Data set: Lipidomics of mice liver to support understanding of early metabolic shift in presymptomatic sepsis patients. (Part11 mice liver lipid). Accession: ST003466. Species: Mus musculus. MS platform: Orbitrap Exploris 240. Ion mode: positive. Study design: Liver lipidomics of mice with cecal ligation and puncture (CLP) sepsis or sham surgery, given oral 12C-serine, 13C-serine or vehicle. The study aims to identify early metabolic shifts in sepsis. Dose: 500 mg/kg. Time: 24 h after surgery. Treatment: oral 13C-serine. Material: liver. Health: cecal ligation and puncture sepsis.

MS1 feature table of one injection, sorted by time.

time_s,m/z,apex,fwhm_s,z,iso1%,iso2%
378,725.140,3.7e5,7,-,-,-
378,872.540,2.9e5,7,-,-,-
378,856.491,2.0e5,5,1,44,-
378,787.242,1.5e5,5,3,106,-
378,793.561,1.3e5,6,-,-,-
378,701.508,1.3e5,5,-,-,-
378,739.527,1.3e5,4,-,-,-
379,866.522,6.0e5,7,1,56,23
379,740.547,4.9e5,5,1,46,-
379,820.526,4.8e5,6,1,65,30
379,934.510,3.2e5,7,1,69,-
379,681.469,2.7e5,6,1,49,-
379,410.762,2.1e5,6,2,69,-
379,777.234,1.9e5,9,1,53,-
379,769.896,1.6e5,9,-,-,-
379,558.421,1.4e5,7,-,-,-
379,918.482,1.2e5,7,-,-,-
379,726.530,1.0e6,6,1,54,26
379,750.507,9.8e5,7,1,45,-
379,836.199,4.6e5,7,1,84,65
379,938.531,2.4e5,3,1,40,-
379,724.514,1.8e5,5,-,-,-
379,866.228,1.8e5,6,-,-,-
379,864.518,1.7e5,7,-,-,-
379,966.528,1.6e5,5,-,-,-
379,801.543,1.6e5,6,-,-,-
379,1002.498,1.5e5,6,-,-,-
379,748.309,1.3e5,7,-,-,-
379,554.176,1.2e5,24,1,57,-
380,864.231,2.1e5,5,-,-,-
380,865.229,1.8e5,6,-,-,-
380,889.525,1.3e5,3,-,-,-
380,914.197,1.3e5,4,-,-,-
380,214.090,1.2e5,10,-,-,-
381,992.740,1.4e5,11,-,-,-
381,628.194,1.2e5,5,-,-,-
381,912.197,1.2e5,5,-,-,-
383,715.509,2.0e5,7,-,-,-
385,450.431,2.7e5,6,1,28,-
385,522.150,1.3e5,7,1,52,36
387,762.565,1.3e5,5,-,-,-
387,626.216,5.3e5,10,1,52,35
387,560.902,1.5e5,6,2,64,-
388,226.891,1.2e5,27,-,-,-
389,753.057,1.4e5,6,-,-,-
390,716.229,2.7e5,6,-,-,-
390,787.508,1.2e5,7,-,-,-
392,758.276,5.9e5,6,1,55,46
392,728.230,2.6e5,8,-,-,-
392,651.145,1.8e5,8,-,-,-
392,686.187,4.9e5,6,1,60,33
392,729.230,2.7e5,5,-,-,-
392,717.229,1.9e5,7,-,-,-
392,718.228,1.8e5,5,-,-,-
392,612.163,1.4e5,6,-,-,-
392,763.069,1.3e5,6,-,-,-
393,667.176,1.2e6,6,1,58,44
393,685.186,6.1e5,6,-,-,-
393,376.395,2.3e5,3,-,-,-
393,652.146,1.6e5,7,-,-,-
393,653.144,1.3e5,5,-,-,-
394,563.074,1.8e5,6,-,-,-
394,579.105,1.8e5,7,-,-,-
394,432.280,1.5e5,29,-,-,-
394,742.561,8.7e5,5,1,37,-
394,798.528,6.5e5,4,1,42,-
394,389.397,2.9e5,115,-,-,-
394,772.549,2.9e5,6,-,-,-
394,272.876,1.6e5,3,-,-,-
394,684.204,1.3e5,9,-,-,-
395,778.535,1.1e6,8,-,-,-
395,882.600,9.1e5,7,1,52,24
395,816.588,5.2e5,7,1,54,-
395,722.512,2.3e5,6,-,-,-
395,800.538,2.2e5,5,1,63,-
395,856.584,1.8e5,5,1,58,-
395,779.736,1.7e5,6,-,-,-
395,866.574,1.5e5,4,-,-,-
396,788.522,4.9e5,7,1,56,-
396,781.556,4.3e5,8,-,-,-
396,776.560,2.3e5,7,1,72,-
396,386.378,2.0e5,7,-,-,-
396,757.485,1.9e5,6,-,-,-
396,835.590,1.5e5,4,-,-,-
396,914.197,1.4e5,6,-,-,-
396,814.538,2.7e5,9,-,-,-
396,397.754,2.6e5,5,2,59,-
396,660.492,2.0e5,4,-,-,-
396,842.591,1.9e5,3,-,-,-
397,824.542,3.8e5,6,-,-,-
397,391.754,1.9e5,5,-,-,-
397,735.495,1.7e5,4,-,-,-
397,978.761,1.6e5,8,-,-,-
398,804.553,7.0e5,7,-,-,-
398,779.539,4.5e5,9,-,-,-
398,834.586,3.8e5,9,-,-,-
398,401.738,2.0e5,4,-,-,-
398,502.293,1.4e5,4,-,-,-
398,344.228,1.3e5,9,-,-,-
398,753.525,8.3e5,7,1,49,-
398,786.506,4.2e5,5,-,-,-
398,819.574,2.9e5,5,-,-,-
398,659.993,2.7e5,4,-,-,-
398,338.342,2.6e5,6,-,-,-
398,763.510,2.3e5,5,-,-,-
398,815.540,1.6e5,8,-,-,-
399,780.553,9.2e5,9,-,-,-
399,768.553,6.1e5,6,1,72,-
399,858.600,6.1e5,7,1,69,-
399,371.241,4.5e5,9,-,-,-
399,766.575,3.1e5,4,-,-,-
400,722.549,6.3e5,3,-,-,-
400,805.558,5.3e5,6,-,-,-
402,962.531,1.2e6,4,-,-,-
402,714.507,9.1e5,9,-,-,-
402,774.046,8.6e5,3,-,-,-
409,847.533,1.1e6,3,-,-,-
410,958.508,7.8e5,6,-,-,-
411,962.529,1.2e6,6,-,-,-
411,990.525,1.0e6,3,-,-,-
411,707.541,9.6e5,4,-,-,-
411,913.528,6.5e5,4,-,-,-
412,850.251,3.5e5,7,-,-,-
412,907.509,2.7e5,10,-,-,-
413,851.252,3.9e5,4,-,-,-
414,528.411,1.7e5,11,-,-,-
415,758.562,1.5e5,5,-,-,-
415,238.099,1.2e5,4,-,-,-
415,780.554,4.8e5,10,1,65,-
416,702.214,1.9e5,13,-,-,-
416,394.352,1.4e5,12,-,-,-
417,283.175,1.5e5,18,-,-,-
417,984.526,3.5e5,9,-,-,-
417,389.397,2.5e5,20,-,-,-
417,258.098,2.1e5,19,-,-,-
417,354.285,1.2e5,17,-,-,-
418,794.568,8.9e5,5,1,48,-
418,859.529,6.0e5,9,-,-,-
418,360.363,5.1e5,22,-,-,-
418,988.547,4.7e5,6,1,57,41
418,885.551,2.4e5,5,-,-,-
418,918.543,2.3e5,5,-,-,-
418,424.363,2.1e5,9,-,-,-
418,854.039,2.0e5,7,-,-,-
418,900.556,1.5e5,7,-,-,-
419,890.638,4.4e5,5,1,87,-
419,912.525,3.8e5,4,-,-,-
419,1016.542,2.8e5,7,1,74,-
419,208.149,2.7e5,7,-,-,-
419,760.628,2.6e5,8,-,-,-
419,861.536,2.4e5,8,-,-,-
419,304.300,2.4e5,17,-,-,-
419,331.248,2.4e5,9,-,-,-
419,274.274,2.4e5,19,-,-,-
419,496.421,2.3e5,6,-,-,-
419,520.485,2.0e5,6,-,-,-
419,864.526,1.7e5,8,-,-,-
419,208.400,1.6e5,6,-,-,-
419,764.522,8.0e5,9,1,45,-
419,874.491,5.9e5,7,1,50,-
419,435.770,3.1e5,8,2,81,-
419,852.061,3.0e5,7,-,-,-
419,616.463,2.5e5,9,-,-,-
419,737.641,2.4e5,9,-,-,-
419,939.544,2.3e5,7,-,-,-
419,470.369,1.5e5,10,-,-,-
419,372.244,1.4e5,7,-,-,-
419,297.082,1.2e5,13,-,-,-
420,858.526,9.3e5,7,-,-,-
420,922.555,4.5e5,7,1,66,-
420,896.472,2.5e5,7,1,57,-
420,815.929,2.3e5,3,-,-,-
420,920.553,1.6e5,5,-,-,-
420,584.472,1.5e5,6,-,-,-
420,953.535,1.5e5,7,-,-,-
421,916.537,7.8e5,9,1,51,-
421,752.523,2.3e5,5,-,-,-
421,985.529,2.2e5,7,-,-,-
421,776.232,1.9e5,8,-,-,-
421,729.590,1.7e5,7,-,-,-
421,225.132,1.3e5,11,-,-,-
422,858.600,4.7e5,7,1,55,-
422,792.592,4.5e5,8,1,63,-
422,350.254,1.5e5,11,-,-,-
422,703.214,1.2e5,7,-,-,-
423,714.508,1.7e5,7,-,-,-
424,282.905,2.7e5,17,-,-,-
424,232.928,1.7e5,10,-,-,-
425,662.232,1.8e5,7,-,-,-
425,702.506,1.3e5,4,-,-,-
426,288.922,2.5e5,9,-,-,-
426,731.534,1.3e5,6,-,-,-
427,239.149,1.3e5,6,-,-,-
428,350.892,2.3e5,11,-,-,-
428,667.175,1.6e5,5,1,64,46
428,716.520,1.2e5,9,-,-,-
429,773.293,6.2e5,5,1,66,37
429,801.325,1.7e5,5,-,-,-
429,786.310,1.5e5,4,-,-,-
429,723.535,1.2e5,2,-,-,-
430,772.292,6.6e5,6,-,-,-
430,777.233,1.3e5,10,-,-,-
430,632.400,1.2e5,3,-,-,-
430,371.240,5.5e5,5,-,-,-
430,931.528,5.0e5,4,-,-,-
430,510.488,3.6e5,3,-,-,-
430,492.477,2.4e5,3,-,-,-
430,808.488,2.0e5,2,-,-,-
430,532.470,1.6e5,3,-,-,-
431,754.536,5.3e5,3,1,45,-
431,829.557,4.6e5,4,-,-,-
432,854.565,1.2e6,4,-,-,-
432,537.166,1.3e6,5,-,-,-
432,908.602,4.6e5,2,-,-,-
436,704.524,7.7e5,5,-,-,-
436,227.449,1.2e6,9,-,-,-
436,783.994,1.1e6,6,-,-,-
439,848.474,1.0e6,5,-,-,-
440,870.459,5.9e5,4,-,-,-
442,938.533,6.0e5,5,-,-,-
442,866.524,8.2e5,7,-,-,-
443,966.531,5.2e5,3,-,-,-
443,817.559,3.7e5,6,-,-,-
443,744.260,2.8e5,5,-,-,-
443,829.557,2.7e5,5,-,-,-
444,222.113,2.7e5,6,-,-,-
444,228.105,1.9e5,5,-,-,-
444,360.362,4.0e5,7,-,-,-
445,371.241,5.8e5,7,-,-,-
445,300.145,4.0e5,8,-,-,-
445,214.918,2.1e5,4,-,-,-
445,558.421,1.8e5,3,-,-,-
446,611.465,3.3e5,5,-,-,-
446,282.905,2.0e5,5,-,-,-
446,482.405,2.8e5,5,-,-,-
446,242.121,1.7e5,4,-,-,-
446,867.637,1.6e5,3,-,-,-
447,880.261,9.3e5,5,1,71,69
447,659.527,3.3e5,3,-,-,-
447,850.491,3.2e5,3,-,-,-
447,680.480,2.9e5,4,-,-,-
447,863.564,2.4e5,3,-,-,-
447,236.168,2.3e5,5,-,-,-
448,558.486,8.5e5,5,-,-,-
448,224.128,8.2e5,13,-,-,-
448,908.294,4.9e5,4,-,-,-
448,915.541,2.4e5,5,-,-,-
448,519.496,2.2e5,3,-,-,-
448,557.456,7.5e5,7,-,-,-
448,892.538,5.0e5,7,-,-,-
448,816.263,2.3e5,5,-,-,-
449,722.553,1.2e6,5,1,58,-
449,536.504,1.2e6,6,1,44,-
449,577.519,9.1e5,6,-,-,-
449,518.492,7.5e5,5,-,-,-
456,227.452,9.6e5,6,-,-,-
457,741.192,1.1e6,8,-,-,-
458,742.198,9.2e5,5,-,-,-
460,914.528,1.2e6,7,-,-,-
461,838.511,8.8e5,3,-,-,-
461,816.623,4.4e5,5,-,-,-
461,942.527,8.8e5,5,-,-,-
464,482.405,2.8e5,6,-,-,-
464,288.922,1.8e5,5,-,-,-
465,717.589,5.4e5,9,-,-,-
465,634.540,3.1e5,8,-,-,-
466,793.555,4.6e5,10,1,74,-
466,662.570,2.4e5,8,-,-,-
466,496.421,1.7e5,3,-,-,-
467,468.336,5.1e5,8,-,-,-
467,825.546,3.8e5,5,-,-,-
467,718.596,3.4e5,8,-,-,-
467,570.457,2.7e5,5,-,-,-
467,648.558,1.5e5,5,-,-,-
467,452.362,5.2e5,10,-,-,-
467,788.545,4.8e5,9,-,-,-
467,968.541,4.4e5,11,1,61,-
467,440.358,2.3e5,63,-,-,-
468,816.591,6.3e5,9,1,55,-
468,940.546,5.5e5,9,-,-,-
468,869.541,4.1e5,9,-,-,-
468,566.458,2.7e5,7,-,-,-
468,842.639,2.7e5,14,-,-,-
468,236.168,2.6e5,14,-,-,-
468,874.556,7.1e5,10,1,68,-
468,795.573,4.2e5,9,-,-,-
468,599.505,3.5e5,7,-,-,-
468,936.525,2.8e5,10,-,-,-
469,858.542,5.5e5,8,-,-,-
469,864.526,5.0e5,9,-,-,-
469,846.457,4.8e5,11,-,-,-
469,796.576,4.4e5,5,-,-,-
469,759.999,3.9e5,5,-,-,-
469,411.770,3.8e5,8,-,-,-
469,371.101,3.2e5,34,-,-,-
469,438.379,2.6e5,8,-,-,-
470,830.565,7.9e5,12,1,50,-
470,891.544,5.4e5,8,1,80,-
470,782.029,5.2e5,7,-,-,-
470,350.254,2.7e5,10,-,-,-
470,816.549,9.2e5,8,1,65,-
470,807.068,7.9e5,4,-,-,-
470,868.539,7.7e5,10,-,-,-
470,813.611,7.4e5,7,1,51,-
470,825.480,5.1e5,6,-,-,-
470,824.473,5.1e5,9,-,-,-
470,941.547,4.1e5,9,-,-,-
470,872.553,3.2e5,9,-,-,-
470,821.537,2.9e5,6,-,-,-
470,222.112,2.8e5,9,-,-,-
470,904.537,2.7e5,7,-,-,-
470,452.395,2.4e5,16,-,-,-
470,1184.804,2.3e5,3,-,-,-
471,778.472,1.0e6,7,1,59,-
471,785.664,5.5e5,9,-,-,-
471,856.583,4.7e5,7,1,57,-
471,796.078,3.6e5,8,-,-,-
471,496.421,2.0e5,45,-,-,-
472,476.749,2.1e5,6,-,-,-
472,338.342,1.8e5,5,-,-,-
473,908.430,2.4e5,5,-,-,-
473,812.545,2.1e5,3,-,-,-
474,372.244,1.2e5,6,-,-,-
474,227.175,1.3e5,6,-,-,-
475,543.339,1.3e5,7,-,-,-
476,426.343,1.4e5,9,-,-,-
477,846.599,7.6e5,13,1,65,-
477,860.615,2.6e5,12,-,-,-
477,628.194,1.5e5,15,-,-,-
478,438.379,2.2e5,7,-,-,-
478,848.515,1.7e5,11,-,-,-
478,700.427,1.4e5,3,-,-,-
478,596.224,1.3e5,8,-,-,-
479,939.286,2.9e5,7,-,-,-
479,355.070,2.8e5,9,-,-,-
479,558.422,1.9e5,35,-,-,-
479,533.279,1.4e5,6,-,-,-
480,951.281,5.8e5,9,-,-,-
480,445.120,2.3e5,9,-,-,-
480,660.488,1.7e5,14,-,-,-
480,227.448,1.4e5,17,-,-,-
480,520.333,1.4e5,12,-,-,-
480,950.196,1.4e5,5,-,-,-
480,327.201,1.2e5,9,-,-,-
480,850.250,9.6e5,9,-,-,-
480,889.232,4.3e5,7,1,84,106
480,926.171,2.9e5,5,-,-,-
480,816.214,2.6e5,7,-,-,-
480,879.283,2.2e5,7,-,-,-
480,824.582,1.8e5,9,-,-,-
480,850.560,1.6e5,11,-,-,-
480,554.176,1.6e5,13,-,-,-
480,986.330,1.5e5,9,-,-,-
481,817.213,2.6e5,6,-,-,-
481,745.553,2.4e5,8,-,-,-
481,854.246,2.3e5,5,-,-,-
481,653.125,2.0e5,8,-,-,-
481,996.307,1.8e5,3,-,-,-
481,232.928,1.7e5,14,-,-,-
481,354.285,1.3e5,31,-,-,-
482,945.199,7.0e5,9,1,86,83
482,925.391,5.2e5,8,1,80,-
482,925.149,4.6e5,7,1,88,-
482,925.368,3.5e5,7,1,73,-
482,938.286,3.4e5,9,-,-,-
482,299.062,3.1e5,9,-,-,-
482,359.029,2.9e5,9,-,-,-
482,840.462,2.1e5,7,-,-,-
482,878.282,2.0e5,7,-,-,-
482,616.463,1.8e5,15,-,-,-
482,565.354,1.7e5,5,-,-,-
482,231.070,1.4e5,7,-,-,-
482,584.473,1.4e5,14,-,-,-
482,368.425,1.4e5,59,-,-,-
482,851.252,9.2e5,7,1,81,-
482,965.296,7.1e5,11,-,-,-
482,957.298,6.6e5,8,1,36,-
482,872.472,3.9e5,10,-,-,-
482,744.175,3.1e5,7,1,69,-
482,815.214,2.5e5,9,-,-,-
482,925.427,1.9e5,7,1,94,-
482,268.978,1.9e5,9,-,-,-
482,834.512,1.6e5,8,-,-,-
482,760.460,1.5e5,11,-,-,-
482,225.043,1.5e5,8,-,-,-
482,231.321,1.4e5,7,-,-,-
483,839.627,3.8e5,11,1,56,-
483,925.173,3.7e5,7,-,-,-
483,743.175,3.3e5,9,-,-,-
483,940.285,2.9e5,9,1,38,-
483,424.364,2.1e5,41,-,-,-
483,940.460,2.1e5,9,-,-,-
483,833.228,2.0e5,5,1,71,-
483,228.105,1.9e5,63,-,-,-
483,285.009,1.9e5,8,-,-,-
483,934.443,1.8e5,9,-,-,-
483,344.228,1.5e5,30,-,-,-
483,245.100,1.4e5,56,-,-,-
483,672.410,1.3e5,17,-,-,-
483,514.395,1.2e5,62,-,-,-
